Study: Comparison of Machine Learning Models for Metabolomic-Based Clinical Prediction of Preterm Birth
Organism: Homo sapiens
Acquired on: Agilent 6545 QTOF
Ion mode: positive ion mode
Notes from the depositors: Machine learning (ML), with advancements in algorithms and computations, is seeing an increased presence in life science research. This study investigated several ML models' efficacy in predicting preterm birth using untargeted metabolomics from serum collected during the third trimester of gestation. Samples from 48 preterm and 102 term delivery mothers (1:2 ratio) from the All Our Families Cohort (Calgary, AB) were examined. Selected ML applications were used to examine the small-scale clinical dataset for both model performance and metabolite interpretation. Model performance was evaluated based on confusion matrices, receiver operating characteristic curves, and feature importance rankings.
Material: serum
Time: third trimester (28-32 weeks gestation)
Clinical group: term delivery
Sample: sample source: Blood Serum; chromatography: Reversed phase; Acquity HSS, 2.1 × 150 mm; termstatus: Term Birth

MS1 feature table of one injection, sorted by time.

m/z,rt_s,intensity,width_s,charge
166.070,668,6.9e2,4,-
394.351,668,6.0e2,3,-
694.445,669,1.1e3,12,-
581.364,670,1.3e3,7,-
694.947,672,7.5e2,14,2
691.968,672,5.7e2,13,-
479.835,673,1.4e3,12,-
574.894,673,1.5e3,12,1
361.176,673,1.5e3,6,-
751.515,673,1.4e3,11,1
577.372,674,3.9e3,12,2
578.375,675,8.8e2,13,-
480.336,676,8.5e2,10,-
672.432,676,1.5e3,12,2
575.396,677,1.0e3,14,-
373.233,677,8.9e2,5,-
669.955,677,7.0e2,11,-
349.176,677,1.5e3,4,1
391.186,677,7.9e2,10,-
479.260,679,1.1e3,6,-
439.188,679,1.1e3,4,1
301.212,679,6.4e2,9,-
211.111,680,6.5e2,3,-
509.307,680,2.0e3,7,1
375.249,680,6.9e2,6,-
532.382,681,7.9e2,5,1
555.359,681,3.1e3,13,2
457.821,681,9.1e2,12,2
519.325,681,6.1e2,14,-
321.238,681,6.4e2,7,-
460.299,682,2.6e3,12,2
556.362,682,7.2e2,12,-
693.473,683,9.7e2,6,1
505.347,683,7.0e2,5,-
552.882,683,1.4e3,14,2
650.921,684,1.1e3,14,2
707.489,684,7.4e2,10,1
92.503,685,5.7e2,93,-
504.649,685,5.7e2,11,3
650.420,685,1.6e3,14,-
